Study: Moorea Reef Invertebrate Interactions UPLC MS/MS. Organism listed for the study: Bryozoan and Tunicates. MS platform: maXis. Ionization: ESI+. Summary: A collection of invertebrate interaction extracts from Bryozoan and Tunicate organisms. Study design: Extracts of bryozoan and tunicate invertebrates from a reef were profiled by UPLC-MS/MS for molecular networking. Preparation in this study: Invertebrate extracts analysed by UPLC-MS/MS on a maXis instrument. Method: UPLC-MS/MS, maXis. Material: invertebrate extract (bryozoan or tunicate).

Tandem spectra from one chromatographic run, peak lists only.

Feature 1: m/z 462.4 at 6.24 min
Major: [462.4,400.4,356.4]
Moderate: [401.4,357.4,268.3]
Minor: [422.1,417.2,383.2,381.0,372.9,358.4,294.3,293.9,219.6,184.1,179.3,177.0,166.8,165.0,139.5,121.0]

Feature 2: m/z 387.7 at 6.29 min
Major: [365.3,355.2,341.2,331.2,256.3,239.1,112.1]
Moderate: [356.3,342.2,336.9,327.9,322.9,298.4,275.6,260.6,207.0,184.1,177.1,158.9,154.1,153.5,53.2]

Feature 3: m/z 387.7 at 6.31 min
Major: [357.7,341.2,331.2,256.3,184.1,141.0]
Moderate: [380.2,368.1,363.5,355.9,343.2,338.7,332.2,258.0,257.3,256.5,255.0,196.2,194.9,181.0,134.6,99.2]

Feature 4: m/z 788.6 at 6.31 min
Major: [730.5,729.5,605.5,184.1,131.9]
Moderate: [786.6,776.4,732.5,668.7,626.5,614.2,568.3,526.8,506.2,499.2,463.3,460.3,452.2,433.2,339.2,185.1,104.1]

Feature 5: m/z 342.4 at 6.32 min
Major: [342.4,326.3,284.3,280.1,193.0,170.2,155.1,142.5,138.5]
Moderate: [315.1,297.9,286.3,271.0,195.0,194.9,191.9,183.2,181.0,170.7,146.4,115.3,86.6]

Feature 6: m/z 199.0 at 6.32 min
Major: [179.0,177.0,176.0,175.0,169.0,159.0,158.0,157.0,151.0,142.1,139.0,131.8,123.0,121.0,118.0,107.0,97.1,93.0,92.0,75.0]
Moderate: [141.0,115.8]

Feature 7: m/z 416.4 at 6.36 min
Major: [257.3,256.3]
Moderate: [416.4,414.4,357.3,356.4,297.6,296.3,289.6,261.7,249.7,245.7,245.4,184.1,179.1,170.0,162.9,104.1,102.1]
Minor: [239.7,222.0,213.0]

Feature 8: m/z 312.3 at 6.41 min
Major: [312.3,295.9,294.9,294.3,283.9,276.9,258.9,253.0,226.9,199.9,154.9,144.0]
Moderate: [290.9,243.8,237.1,208.3,205.7,196.9,139.5,128.2,104.1,95.1]

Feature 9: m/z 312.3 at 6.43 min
Major: [312.3,295.2,294.9,294.3,290.9,280.3,276.9,264.3,246.9,243.0,230.9,222.1,210.9,174.9,174.8,167.0,163.0,157.5,138.5,136.9,134.9,68.9]

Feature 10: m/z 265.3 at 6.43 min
Major: [265.2,263.1,256.3,231.1,226.0,219.1,211.0,202.7,173.0,162.9,145.0,136.9,73.2,47.8]
Moderate: [259.5,258.3,227.5,212.2,183.1,177.0,132.1,122.9]

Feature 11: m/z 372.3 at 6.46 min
Major: [372.4,341.9,340.3,334.9,324.3,317.2,312.3,292.9,281.9,279.4,277.8,240.1,233.3,232.9,209.1,199.5,185.0,184.1,132.1,122.1,118.4,102.1]

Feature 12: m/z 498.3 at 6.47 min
Major: [439.5,436.2,435.2,406.7,404.9,338.9,313.3,311.9,285.0,261.2,245.2,209.1,200.2,174.2,173.0,168.0,139.0,131.0,127.1,111.1,109.1,99.0]

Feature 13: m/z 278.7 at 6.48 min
Major: [269.7,261.6,241.0,239.0,230.9,227.0,223.0,222.4,215.9,170.7,166.5,164.4,159.1,157.5,149.0,141.5,138.5,129.5,118.9,104.1,89.2,64.9]

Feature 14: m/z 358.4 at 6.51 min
Major: [358.4]
Moderate: [341.4,340.4,106.1]
Minor: [356.4,341.4,338.3,320.4,298.3,296.3,289.4,261.9,259.1,231.0,222.1,212.9,172.1,166.1,163.1,125.1,81.4,57.3]

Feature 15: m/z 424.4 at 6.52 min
Major: [424.4,422.3,376.3,355.9,351.1,275.7,258.1]
Moderate: [370.1,368.2,350.3,342.8,326.9,326.9,260.5,246.0,244.1,222.9,198.0,184.1,179.6,137.3,60.5]

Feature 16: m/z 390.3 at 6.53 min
Major: [256.3]
Moderate: [388.4,341.2,257.3,174.1,106.7]
Minor: [359.2,315.2,309.1,307.1,303.2,256.7,243.9,226.6,181.0,163.1,162.0,149.0,138.5,136.9,115.0,88.1]

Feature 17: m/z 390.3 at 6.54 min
Major: [257.3,256.3]
Moderate: [348.9,347.2,341.2,326.3,322.9,321.2,301.1,286.1,284.5,274.9,259.3,235.5,208.2,190.9,180.0,166.1,145.6,111.7,90.1,53.3]

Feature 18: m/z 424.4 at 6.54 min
Major: [424.4,422.4,376.3,355.0,331.3,331.2,321.3,315.5,288.9,256.1,256.0,253.8,251.9,250.9,248.6,240.9,202.0,190.6,143.7,134.1,130.0,104.1]

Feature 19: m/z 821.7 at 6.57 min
Major: [184.1]
Moderate: [821.7,774.5,722.2,184.0,64.8,47.5]
Minor: [781.6,777.5,774.5,626.7,610.2,610.0,359.3,321.7,318.9,186.1,185.1,175.5,130.5,74.3,63.5]

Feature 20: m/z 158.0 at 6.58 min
Major: [134.9,130.0,107.0,102.0]

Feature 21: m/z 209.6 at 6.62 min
Major: [194.9,185.5,159.1,157.0,149.0,148.0,139.0,137.3,130.0,125.0,123.0,117.1,117.0,116.9,106.0]
Moderate: [181.4,181.3,181.1,143.2,126.6,117.4,99.0]

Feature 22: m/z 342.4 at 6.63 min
Major: [342.4,230.2]
Moderate: [331.2,325.8,324.4,287.1,286.3,285.1,280.6,252.9,240.1,231.3,229.1,213.9,212.2,187.1,180.8,174.2,156.2,154.9,139.0,130.1]

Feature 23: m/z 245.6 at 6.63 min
Major: [223.7,204.9,199.0,191.0,136.9,135.0,134.5,125.1,118.9,97.1]
Moderate: [232.9,217.0,214.7,204.4,203.1,173.0,135.1,135.0,133.0]
Minor: [158.0,47.9]

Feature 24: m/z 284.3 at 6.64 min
Major: [284.4,284.3,262.9,244.9,243.9,211.0,202.9,199.9,198.9,197.5,191.1,175.0,159.0,147.7,137.0,136.9,134.9,120.9,112.8,96.0,95.1,88.4]

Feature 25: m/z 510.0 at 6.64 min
Major: [508.4,508.4,507.8,507.4,507.3,495.1,483.2,471.2,442.2,427.5,421.2,410.9,396.3,353.8,353.3,308.2,235.1,228.2,173.0,155.0,135.8,119.0]

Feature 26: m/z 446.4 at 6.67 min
Major: [446.4,444.4,409.3,389.9,385.4,384.4,382.3,341.2,284.3,263.2,260.6,231.6,178.5,150.0]
Moderate: [382.4,341.4,301.6,240.6,190.1,188.0,178.1,168.8]

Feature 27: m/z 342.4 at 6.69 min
Major: [342.4]
Moderate: [324.4,316.1,296.3,288.9,268.3,260.9,255.4,242.0,237.1,230.2,222.9,204.0,198.2,176.2,174.2,163.1,156.2,155.0,123.0,99.0,67.4]

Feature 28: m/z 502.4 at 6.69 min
Major: [502.4,200.2]
Moderate: [500.4,418.8,370.6,368.8,296.6,296.1,277.2,263.1,236.1,189.9,105.1]
Minor: [447.2,423.2,252.6,220.9,201.2,192.1,173.1,170.4,54.1]

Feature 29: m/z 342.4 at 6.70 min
Major: [342.4]
Moderate: [230.2,175.2,174.2]
Minor: [342.2,340.8,307.2,291.1,260.9,253.2,231.3,220.9,218.9,212.2,173.0,169.9,156.2,154.5,145.0,138.4,119.1,116.6]

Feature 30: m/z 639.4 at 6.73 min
Major: [639.4]
Moderate: [639.8,602.5,570.2,542.3,529.7,513.4,512.8,470.8,456.0,410.9,405.3,380.3,337.3,301.2,294.2,248.1,228.2,184.1,165.1,133.1,97.1]

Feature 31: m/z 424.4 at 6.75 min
Major: [424.4]
Moderate: [410.2,395.8,376.2,332.8,324.3,299.1,262.1,256.0,252.1,247.7,241.6,199.0,184.1,162.9,158.0,111.0,89.3]
Minor: [303.2,291.1,235.0,234.6]

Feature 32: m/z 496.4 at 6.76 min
Major: [184.1,125.0,104.1]
Moderate: [496.4,496.3,494.4,435.0,404.9,402.3,390.4,341.7,341.2,326.2,294.3,246.1,241.1,206.0,192.9,174.0,159.0,114.1,105.1]

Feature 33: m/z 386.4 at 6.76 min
Major: [386.4,342.2,341.2,325.3,324.4,324.3,231.0,228.2,179.0,107.3]
Moderate: [326.4,313.1,286.9,259.1,247.1,214.1,214.0,205.1,176.0,125.0,120.5,110.1]

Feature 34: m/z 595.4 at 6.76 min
Major: [595.4]
Moderate: [595.6,595.5,592.5,592.3,549.2,525.2,505.4,477.5,472.9,468.8,412.2,401.2,397.4,361.3,265.3,259.2,243.2,242.2,184.1,126.1,95.1]

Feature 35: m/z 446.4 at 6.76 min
Major: [446.4,385.4,384.4,340.4]
Moderate: [435.2,421.3,419.2,386.4,358.8,343.9,341.2,298.3,298.1,296.1,291.5,280.1,218.0,194.3,157.0,150.0,135.1,101.2]

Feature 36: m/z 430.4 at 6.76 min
Major: [427.4,312.3,311.3,271.1,256.3,253.6,240.0,174.2,157.1]
Moderate: [428.4,332.2,303.1,295.2,275.7,257.3,239.2,215.1,212.2,198.0,161.1,160.1,52.1]

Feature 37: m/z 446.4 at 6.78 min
Major: [446.4,384.4,340.4]
Moderate: [443.3,419.2,404.5,403.2,401.2,385.5,385.4,375.3,358.4,341.4,341.2,339.2,337.8,331.9,288.1,258.0,255.1,171.1,143.1]

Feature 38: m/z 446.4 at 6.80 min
Major: [446.4,384.4]
Moderate: [385.4,341.2,340.4,184.1]
Minor: [446.3,444.4,443.3,428.4,405.3,386.4,343.0,342.8,341.4,337.4,304.1,284.6,177.1,132.1,124.1,121.1]

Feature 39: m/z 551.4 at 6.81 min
Major: [551.4]
Moderate: [509.1,493.1,337.9,262.7,256.3]
Minor: [551.5,548.5,548.5,511.2,511.1,393.8,392.1,261.2,257.3,246.2,235.1,219.2,206.1,184.1,141.0,116.2]

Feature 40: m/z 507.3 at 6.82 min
Major: [507.3]
Moderate: [374.8,104.1]
Minor: [505.7,460.9,440.0,435.2,419.2,406.3,392.9,375.0,371.9,367.3,339.2,221.1,212.3,202.2,201.2,200.2,168.1,128.0,123.1]

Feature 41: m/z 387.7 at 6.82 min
Major: [359.2,341.2,324.3,303.2]
Moderate: [387.7,387.4,386.2,385.2,385.2,355.4,343.2,338.7,331.1,325.3,324.0,315.8,311.9,281.0,224.1,197.7,181.1,163.0]

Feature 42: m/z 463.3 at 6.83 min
Major: [463.3]
Moderate: [387.8,337.2,310.9,294.3,263.0,259.1,250.2,228.4,189.1,188.1,149.0,136.9,130.0]
Minor: [454.5,331.3,324.8,257.7,248.6,246.2,176.1,138.5]

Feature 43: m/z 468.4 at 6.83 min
Major: [468.4,312.3,295.3,294.3]
Moderate: [466.3,435.2,430.3,399.9,392.3,370.9,354.9,353.1,336.1,289.2,253.9,252.2,235.7,210.1,197.1,184.1,83.4,70.1]

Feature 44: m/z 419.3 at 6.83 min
Major: [419.3]
Moderate: [367.2,357.2,357.2,325.2,293.1,263.2,249.8,235.5,223.1,222.0,219.1,215.1,214.8,184.1,182.0,180.0,169.5,142.1,130.0,128.0,125.1]

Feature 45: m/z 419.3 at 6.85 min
Major: [419.3,343.2,184.1]
Moderate: [416.5,397.2,367.2,331.2,308.9,293.1,277.7,261.2,256.9,254.6,254.1,238.0,209.1,177.0,155.1,139.0,138.5,111.0,107.1]

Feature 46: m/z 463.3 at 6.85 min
Major: [463.3]
Moderate: [395.3,331.2,294.3,286.6,253.7,172.9,155.0,62.9]
Minor: [454.5,447.2,419.2,404.3,337.2,310.3,299.0,276.6,246.9,197.0,142.1,130.9,105.6]

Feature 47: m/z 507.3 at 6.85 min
Major: [507.3,505.4,449.2,200.2]
Moderate: [505.3,505.3,437.2,428.9,409.3,388.9,344.2,342.9,339.0,337.1,316.2,306.3,283.3,236.1,201.2,184.1,105.1,104.1]

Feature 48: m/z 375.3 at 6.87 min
Major: [375.3,275.7,189.1,184.1,159.5]
Moderate: [320.9,312.3,311.2,307.2,278.9,274.9,270.9,243.9,227.2,221.8,212.9,200.0,185.1,171.5,138.5,135.0,97.7]

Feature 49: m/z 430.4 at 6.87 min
Major: [341.2,311.3,256.3,237.1,184.1,174.2]
Moderate: [430.4,325.3,324.3,312.2,254.6,248.9,246.2,245.6,243.6,228.2,215.2,150.5,138.5,129.5,102.1,97.8]

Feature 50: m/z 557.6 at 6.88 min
Major: [284.3,256.3]
Moderate: [488.5,476.4,451.3,422.3,403.3,396.3,320.6,316.5,285.3,257.3,247.2,244.9,198.0,184.1,162.8,156.0,155.0,138.5,137.1,124.0]

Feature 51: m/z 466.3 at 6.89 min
Major: [294.3]
Moderate: [466.4,466.3,437.3,403.3,385.2,350.9,313.3,312.3,312.2,294.4,278.5,276.7,264.9,262.2,240.6,240.0,231.2,209.0,201.0,93.8,91.7]

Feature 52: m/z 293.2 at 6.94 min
Major: [283.9,150.2,136.9]
Moderate: [270.4,269.9,267.0,261.1,253.0,250.3,241.4,235.9,229.0,225.2,214.9,202.1,188.9,174.9,167.0,157.0,118.9,104.1,99.0]

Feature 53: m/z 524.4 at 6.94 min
Major: [524.4]
Moderate: [479.8,456.8,418.8,398.5,394.8,386.2,374.6,340.9,323.9,321.2,296.9,288.7,287.2,264.3,256.2,252.9,250.1,232.7,187.1,111.1,104.1]

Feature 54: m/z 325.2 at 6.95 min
Major: [325.3,311.2,267.0,258.0,238.9,213.1,211.1,197.0,193.0,187.2,186.2,183.3,153.1,120.6]
Moderate: [306.9,250.8,120.5]
Minor: [100.4]

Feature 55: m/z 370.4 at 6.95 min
Major: [370.4,370.4,368.4,331.9,325.3,324.3,313.3,312.3,258.9,252.2,230.6,230.2,213.1,213.0,149.1]
Moderate: [354.9,324.3,309.2,290.9,240.3,164.4,60.3]

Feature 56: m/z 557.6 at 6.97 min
Major: [284.3,256.3]
Moderate: [555.3,554.9,479.4,462.9,452.3,440.9,433.2,417.3,407.8,395.3,348.9,347.1,303.8,285.3,284.4,257.3,256.3,253.6,151.0,115.0]

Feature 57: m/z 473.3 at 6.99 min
Major: [473.3]
Moderate: [429.2]
Minor: [438.3,437.6,430.3,405.5,384.2,342.2,331.2,300.3,294.2,289.1,285.1,282.6,266.7,262.7,258.1,252.2,240.7,215.2,184.1,124.6]

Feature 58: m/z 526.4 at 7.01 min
Major: [526.4,256.3,228.2]
Moderate: [489.8,479.0,466.2,465.3,448.3,383.2,350.6,319.1,301.3,297.2,285.3,258.3,255.8,228.2,220.1,208.9,111.1,95.1,92.0]

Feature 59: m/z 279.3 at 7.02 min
Major: [276.0,260.9,256.3,235.9,235.0,234.9,232.4,227.7,220.1,217.6,200.9,192.0,164.2,163.5,155.1,137.1,132.1,128.2,107.1,102.1,97.9,97.9]

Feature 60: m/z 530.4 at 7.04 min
Major: [530.4,228.2]
Moderate: [527.5,523.8,474.3,473.3,465.3,464.4,425.1,422.3,369.2,366.1,281.1,277.1,256.3,246.5,235.5,229.2,199.0,177.1,149.1,145.1]

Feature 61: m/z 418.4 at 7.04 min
Major: [341.2,284.3,263.6,252.1,184.1]
Moderate: [418.4,342.2,284.2,254.6,252.7,246.6,242.6,179.5,173.0,165.0,159.0,150.5,150.0,138.5,133.1,129.5,111.1]

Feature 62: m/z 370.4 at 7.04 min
Major: [370.4,352.4,327.5,312.2,303.2,293.2,261.1,230.2,176.0,138.5,120.0]
Moderate: [370.5,324.3,305.2,287.1,247.0,244.0,214.9,199.0,175.2,174.2,158.1]

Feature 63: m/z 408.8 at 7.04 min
Major: [399.4,397.3,394.2,377.2,359.2,346.9,343.3,342.2,340.7,328.0,303.2,297.2,261.2,258.0,251.3,187.1,186.1,184.1,157.5,110.7,104.1,99.5]
